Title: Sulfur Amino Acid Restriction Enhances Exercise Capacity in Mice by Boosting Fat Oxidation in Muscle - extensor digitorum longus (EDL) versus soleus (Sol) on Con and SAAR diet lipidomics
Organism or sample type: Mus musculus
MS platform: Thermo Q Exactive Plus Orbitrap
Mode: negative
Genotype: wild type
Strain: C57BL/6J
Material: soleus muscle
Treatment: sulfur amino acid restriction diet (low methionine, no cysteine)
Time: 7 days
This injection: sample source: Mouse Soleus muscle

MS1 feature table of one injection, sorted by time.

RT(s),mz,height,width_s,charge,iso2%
988,747.723,8.0e5,11,1,16
988,533.530,5.0e5,10,1,-
988,773.738,1.8e5,31,-,-
988,848.617,1.8e5,11,-,-
989,681.580,1.1e6,11,1,21
989,683.527,8.6e5,10,1,-
989,654.604,7.7e5,11,1,-
989,625.438,3.1e5,10,1,-
989,549.525,1.9e5,28,1,-
989,845.798,1.4e5,24,-,-
991,787.755,5.1e5,11,1,19
991,899.722,3.5e5,13,-,-
991,773.588,3.0e5,11,1,-
991,687.666,2.9e5,11,1,-
992,644.598,7.2e5,10,1,-
992,698.632,5.2e5,11,-,-
992,959.722,2.3e5,27,1,-
992,944.658,2.2e5,11,1,-
992,718.315,1.6e5,106,-,-
992,674.588,1.6e5,11,-,-
992,690.605,1.5e5,8,-,-
993,769.351,1.2e6,13,1,11
993,756.592,1.2e6,11,1,-
993,723.560,8.3e5,11,1,-
993,726.535,4.8e5,11,-,-
993,724.644,4.0e5,8,-,-
993,501.432,3.1e5,8,1,-
993,557.437,2.9e5,24,1,-
993,682.527,2.9e5,10,-,-
993,722.560,2.2e5,8,-,-
995,655.508,1.1e6,13,1,35
995,742.333,7.0e5,11,1,35
995,654.580,6.5e5,10,1,-
995,789.626,3.3e5,11,-,-
995,725.645,3.1e5,10,-,-
995,979.744,2.8e5,18,-,-
995,573.503,1.7e5,32,-,-
995,771.636,1.4e5,6,-,-
996,571.452,8.3e5,28,1,-
996,758.607,5.9e5,11,-,-
996,627.561,4.3e5,11,1,32
996,642.561,3.0e5,10,-,-
996,761.738,1.6e5,11,-,-
996,641.537,1.6e5,14,-,-
996,771.561,1.5e5,7,-,-
996,606.583,1.5e5,8,-,-
996,611.562,1.4e5,52,-,-
996,593.589,1.3e5,32,-,-
998,709.540,1.6e5,7,-,-
999,679.511,8.4e5,7,1,34
999,747.559,5.0e5,8,1,-
999,669.580,5.0e5,10,1,-
999,706.527,3.2e5,8,1,-
999,780.709,2.8e5,11,1,-
999,750.533,2.8e5,7,-,-
999,547.546,2.1e5,10,-,-
999,563.540,1.8e5,34,-,-
999,980.746,1.6e5,21,-,-
999,689.537,1.5e5,7,-,-
999,753.693,1.5e5,11,-,-
1000,902.685,9.2e5,13,1,18
1000,753.566,3.4e5,7,1,-
1000,689.682,2.2e5,21,1,-
1000,808.623,2.1e5,21,1,-
1000,877.728,2.0e5,10,-,-
1002,873.677,9.8e5,7,1,14
1002,952.708,8.7e5,10,1,-
1002,810.681,6.2e5,10,1,-
1002,685.542,2.5e5,11,1,-
1002,928.662,1.8e5,8,-,-
1002,817.801,1.6e5,11,-,-
1003,864.671,6.1e5,10,1,46
1003,836.680,1.8e5,8,-,-
1005,889.721,7.1e5,10,1,-
1005,830.608,2.2e5,10,1,-
1005,985.736,2.1e5,27,1,-
1005,731.574,1.4e5,7,-,-
1005,829.697,1.3e5,8,-,-
1006,729.568,1.1e6,11,-,-
1006,565.521,8.2e5,28,1,-
1006,695.595,4.4e5,15,1,-
1006,735.697,2.9e5,13,1,-
1006,667.553,2.8e5,13,1,-
1006,632.599,2.5e5,14,-,-
1006,970.723,1.8e5,8,1,-
1006,768.671,1.6e5,11,-,-
1006,625.614,1.3e5,39,-,-
1007,935.719,4.2e5,17,1,21
1007,668.577,3.3e5,14,-,-
1007,738.663,2.6e5,11,-,-
1007,863.680,2.5e5,10,-,-
1009,800.618,6.0e5,10,1,15
1009,731.729,2.3e5,11,1,-
1009,477.267,1.4e5,22,-,-
1010,595.579,7.2e5,8,1,-
1010,900.715,6.1e5,8,1,-
1010,712.647,5.4e5,10,1,-
1010,459.327,4.6e5,188,-,-
1010,687.191,2.6e5,11,1,-
1010,915.694,2.0e5,24,-,-
1010,840.691,1.5e5,7,-,-
1012,638.610,6.3e5,8,-,-
1012,537.489,4.1e5,11,1,-
1012,826.634,2.7e5,8,1,-
1012,742.663,1.6e5,29,-,-
1013,706.571,7.5e5,14,1,-
1013,847.812,2.0e5,14,1,-
1013,693.569,1.7e5,13,-,-
1013,592.568,1.5e5,13,-,-
1014,961.735,7.1e5,24,1,-
1014,848.677,3.3e5,7,1,-
1016,780.581,6.5e5,10,1,22
1016,666.605,4.8e5,10,-,-
1016,928.701,4.5e5,13,1,-
1016,734.593,3.2e5,7,-,-
1016,904.870,2.3e5,10,-,-
1016,876.842,2.1e5,8,1,-
1016,954.718,1.6e5,21,-,-
1016,699.559,1.5e5,10,-,-
1016,833.796,1.5e5,17,-,-
1016,509.494,1.3e5,17,-,-
1016,766.630,1.3e5,8,-,-
1017,521.530,6.5e5,50,1,-
1017,706.052,2.4e5,8,-,-
1017,932.776,1.5e5,10,-,-
1019,806.597,1.1e6,10,1,18
1019,891.693,5.9e5,15,1,-
1019,707.235,4.0e5,14,1,-
1019,786.630,3.1e5,10,-,-
1019,631.508,3.0e5,11,1,42
1019,930.888,2.9e5,10,1,-
1019,972.806,2.2e5,10,1,-
1019,717.570,1.5e5,15,-,-
1020,902.856,3.7e5,10,1,-
1020,749.589,3.2e5,8,1,-
1020,884.720,3.1e5,8,1,-
1020,449.436,2.7e5,14,-,-
1020,916.700,2.5e5,11,-,-
1020,958.791,2.5e5,10,1,-
1020,874.634,1.9e5,8,-,-
1020,944.773,1.9e5,7,1,-
1020,860.673,1.6e5,7,-,-
1020,732.632,1.6e5,8,-,-
1021,549.562,1.2e6,31,-,-
1021,529.462,8.8e5,10,1,-
1021,664.626,3.8e5,11,1,-
1021,941.710,3.4e5,14,1,-
1021,762.510,1.9e5,96,-,-
1021,580.568,1.4e5,11,-,-
1021,707.047,1.4e5,11,-,-
1021,986.825,1.3e5,8,-,-
1023,789.770,5.4e5,10,1,18
1023,639.631,3.1e5,41,1,-
1023,850.633,2.7e5,11,-,-
1023,577.557,1.6e5,36,-,-
1023,735.397,1.5e5,8,-,-
1023,637.542,1.3e5,8,-,-
1024,804.449,9.7e5,11,1,11
1024,987.750,5.3e5,24,1,-
1024,657.524,2.7e5,8,1,34
1024,723.982,1.8e5,33,-,-
1026,559.453,3.9e5,13,1,-
1026,901.742,3.5e5,8,1,-
1026,752.677,2.8e5,10,1,-
1026,745.745,1.9e5,28,-,-
1027,731.584,4.9e5,10,1,-
1027,690.643,4.3e5,8,1,-
1027,550.565,4.3e5,39,-,-
1027,829.801,3.4e5,13,1,23
1027,747.479,2.3e5,15,2,-
1027,702.619,2.0e5,15,-,-
1027,890.684,1.8e5,8,-,-
1027,814.634,1.3e5,8,-,-
1028,726.663,9.0e5,11,1,-
1028,683.639,3.7e5,8,-,-
1028,711.558,3.5e5,8,1,-
1028,914.731,3.2e5,10,1,-
1028,841.628,2.8e5,234,-,-
1028,729.713,2.4e5,10,1,-
1028,893.662,2.2e5,15,1,46
1030,573.468,6.9e5,36,1,-
1030,575.578,2.9e5,13,1,-
1030,723.480,1.7e5,21,-,-
1030,732.654,1.4e5,6,-,-
1030,996.790,1.3e5,46,-,-
1031,707.586,1.0e6,11,1,-
1031,967.723,4.2e5,14,1,-
1031,653.470,2.6e5,10,1,-
1031,784.625,1.7e5,7,-,-
1031,803.786,1.5e5,10,-,-
1032,738.663,3.2e5,10,-,-
1032,937.735,2.8e5,18,1,-
1032,904.699,1.8e5,13,-,-
1032,894.370,1.5e5,13,-,-
1034,770.364,7.8e5,10,1,37
1034,795.597,3.9e5,11,1,-
1034,960.806,1.4e5,7,-,-
1034,795.738,1.3e5,14,-,-
1034,918.890,1.3e5,6,-,-
1035,679.637,3.7e5,20,1,-
1035,822.757,2.3e5,10,1,-
1035,890.858,1.8e5,8,1,-
1035,946.793,1.7e5,10,-,-
1035,859.850,1.3e5,18,-,-
1035,990.629,1.3e5,11,-,-
1037,995.788,1.9e5,40,-,-
1037,591.572,1.7e5,38,1,-
1038,720.652,9.9e5,10,1,16
1038,963.750,6.8e5,17,1,82
1038,681.678,3.1e5,32,-,-
1038,877.714,2.8e5,24,1,-
1038,998.769,2.7e5,100,-,-
1038,615.550,2.3e5,22,1,39
1038,748.989,2.3e5,39,-,-
1038,933.688,1.3e5,10,1,-
1039,919.680,3.8e5,15,1,-
1039,906.670,2.7e5,11,1,42
1039,597.583,2.1e5,21,1,-
1041,901.712,1.8e5,14,1,-
1041,678.643,1.8e5,17,-,-
1041,733.601,1.5e5,11,-,-
1042,893.709,7.3e5,14,1,-
1042,887.643,2.7e5,11,1,-
1042,773.775,1.6e5,7,-,-
1042,928.734,1.6e5,20,-,-
1044,989.766,5.7e5,22,1,22
1044,827.620,3.1e5,11,-,-
1044,810.613,2.8e5,18,-,-
1044,697.565,2.1e5,7,-,-
1044,748.406,1.6e5,8,-,-
1045,828.651,1.1e6,10,1,19
1046,697.656,2.2e5,8,-,-
1046,773.671,1.6e5,70,-,-
1046,770.690,1.4e5,10,-,-
1048,746.641,5.4e5,123,1,-
1048,927.729,2.7e5,20,-,-
1048,749.493,1.5e5,42,-,-
1048,948.708,1.3e5,21,-,-
1048,476.339,1.3e5,155,-,-
1049,666.641,1.0e6,8,1,-
1049,945.695,5.1e5,14,1,-
1049,565.521,3.9e5,10,1,-
1049,972.711,2.3e5,14,1,-
1049,783.699,1.5e5,10,1,-
1051,577.593,9.8e5,40,1,12
1051,895.680,5.6e5,14,1,50
1052,692.658,9.1e5,13,1,11
1052,808.613,7.1e5,10,1,-
1052,709.254,3.2e5,11,-,-
1052,974.822,2.4e5,10,1,-
1052,735.399,2.1e5,7,-,-
1052,904.873,1.9e5,10,-,-
1052,988.837,1.9e5,7,-,-
1052,880.689,1.3e5,21,-,-
1053,831.817,5.0e5,13,1,15
1053,734.670,3.2e5,10,-,-
1053,960.806,2.5e5,10,1,-
1053,758.945,1.9e5,29,-,-
1053,932.905,1.6e5,8,1,-
1053,914.785,1.4e5,8,-,-
1053,682.681,1.4e5,38,-,-
1055,725.670,3.4e5,116,-,-
1055,953.746,2.8e5,17,1,-
1055,811.622,1.6e5,25,-,-
1055,757.647,1.4e5,82,-,-
1056,748.486,2.3e5,52,-,-
1056,659.539,2.0e5,8,-,-
1058,822.641,5.1e5,10,1,-
1058,729.615,2.5e5,82,-,-
1058,724.989,2.3e5,33,1,-
1058,871.849,1.9e5,13,1,-
1058,751.692,1.5e5,153,-,-
1059,741.616,1.1e6,123,-,-
1059,771.662,9.1e5,124,1,-
1059,699.604,9.0e5,66,-,-
1059,832.480,7.4e5,13,1,15
1059,757.611,4.9e5,81,-,-
1059,477.468,4.9e5,11,1,-
1059,903.729,4.9e5,22,1,-
1059,563.577,4.2e5,47,1,-
1059,760.294,2.5e5,32,1,-
1059,696.634,2.1e5,40,-,-
1059,879.685,1.7e5,25,-,-
1059,744.279,1.3e5,27,-,-
1060,787.657,5.5e5,81,-,-
1060,709.601,2.4e5,7,1,-
1060,780.709,2.0e5,14,-,-
1060,645.561,1.8e5,8,-,-
1060,784.706,1.6e5,10,-,-
1062,747.479,1.8e5,31,-,-
1062,845.832,1.3e5,13,-,-
1063,879.730,5.4e5,20,1,-
1063,754.695,4.9e5,13,1,-
1063,895.725,3.0e5,14,1,-
1063,855.687,2.8e5,10,1,-
1063,724.486,2.3e5,40,-,-
1063,725.493,2.2e5,28,-,-
1063,771.759,1.5e5,10,-,-
1063,712.674,1.4e5,7,-,-
1063,752.677,1.3e5,10,-,-
1063,730.649,1.3e5,20,-,-
1065,591.609,7.4e5,38,1,11
1065,215.129,2.1e5,32,-,-
1065,981.772,1.6e5,59,-,-
1065,654.609,1.5e5,42,-,-
1066,974.728,8.6e5,13,1,-
1066,680.659,3.7e5,8,-,-
1066,864.804,3.4e5,11,1,-
1066,905.701,2.9e5,20,1,-
1066,932.721,2.6e5,24,-,-
1066,837.786,2.1e5,8,-,-
1066,617.625,1.9e5,14,1,-
1067,801.807,8.8e5,10,1,15
1067,929.745,6.9e5,18,1,-
1067,698.625,3.5e5,10,-,-
1067,725.642,3.1e5,10,-,-
1069,825.413,1.2e6,11,1,13
1069,798.395,4.0e5,13,1,38
1069,662.644,2.0e5,11,-,-
1070,726.562,3.9e5,11,1,-
1070,707.668,3.6e5,71,-,-
1070,881.701,3.4e5,22,1,-
1070,922.401,1.8e5,11,1,-
1072,905.745,9.1e5,22,1,-
1072,959.751,2.7e5,15,1,-
1072,958.739,2.4e5,15,-,-
1073,897.696,6.7e5,13,1,49
1073,955.761,6.2e5,15,1,-
1073,787.790,1.4e5,29,-,-
1074,815.823,1.3e5,15,-,-
1076,997.764,4.1e5,98,-,-
1076,639.630,3.4e5,24,1,-
1076,908.719,3.1e5,33,-,-
1076,788.661,2.7e5,78,1,-
1076,798.720,2.2e5,10,1,-
1076,625.614,2.2e5,22,-,-
1076,760.303,2.0e5,11,1,-
1076,491.484,1.4e5,15,-,-
1076,681.642,1.4e5,22,-,-
1077,657.596,2.5e5,25,1,49
1077,776.436,1.6e5,7,-,-
1077,939.850,1.3e5,31,1,-
1079,768.710,2.5e5,14,1,-
1080,932.764,5.2e5,22,-,-
1080,907.715,3.6e5,29,-,-
1081,694.673,8.2e5,10,1,-
1081,780.596,1.4e5,121,-,-
1083,873.864,2.6e5,18,1,-
1084,736.683,1.2e6,10,1,-
1084,619.641,9.8e5,36,1,10
1084,976.743,6.4e5,14,1,-
1084,792.631,2.4e5,8,-,-
1084,913.896,1.6e5,10,1,-
1086,931.760,9.1e5,24,-,-
1086,832.742,1.7e5,7,1,-
1087,923.752,4.7e5,25,1,-
1087,605.624,3.8e5,40,1,-
1087,881.745,3.1e5,17,1,-
1087,723.725,2.3e5,38,1,-
1087,711.615,1.6e5,8,-,-
1088,808.741,1.4e5,13,-,-
1090,907.761,1.1e6,13,1,18
1090,957.776,7.1e5,21,1,-
1090,758.956,2.1e5,40,-,-
1090,961.761,1.3e5,15,-,-
1091,860.513,4.6e5,11,1,-
1091,760.282,1.9e5,13,1,-
1091,999.784,1.8e5,14,-,-
1092,738.699,6.1e5,10,-,-
1092,950.775,5.8e5,18,1,-
1092,883.717,5.7e5,14,1,45
1092,782.724,4.7e5,11,1,-
1092,981.859,3.5e5,11,1,-
1094,933.730,3.9e5,21,1,-
1094,926.731,3.0e5,13,1,40
1094,353.201,2.7e5,117,-,-
1094,748.487,2.2e5,21,1,-
1094,929.700,2.2e5,11,1,-
1094,724.989,1.8e5,20,2,-
1094,956.720,1.5e5,11,1,-
1094,337.206,1.5e5,134,-,-
1094,857.702,1.4e5,14,-,-
1095,933.776,9.5e5,15,1,-
1095,422.230,7.9e5,137,-,-
1095,909.732,7.3e5,10,1,54
1095,697.534,6.9e5,8,1,-
1095,843.855,5.1e5,10,1,18
1095,505.499,3.9e5,8,1,-
1095,906.852,3.0e5,11,1,-
1095,935.744,2.9e5,26,-,-
1095,463.284,2.7e5,77,1,-
1095,753.579,2.5e5,158,1,-
1095,879.833,2.2e5,10,1,-
1095,790.632,2.0e5,60,1,-
1095,397.227,1.9e5,21,-,-
1095,682.638,1.7e5,31,1,-
1095,655.617,1.7e5,17,-,-
1095,962.768,1.5e5,22,-,-
1095,879.686,1.5e5,22,-,-
1095,796.594,1.4e5,40,-,-
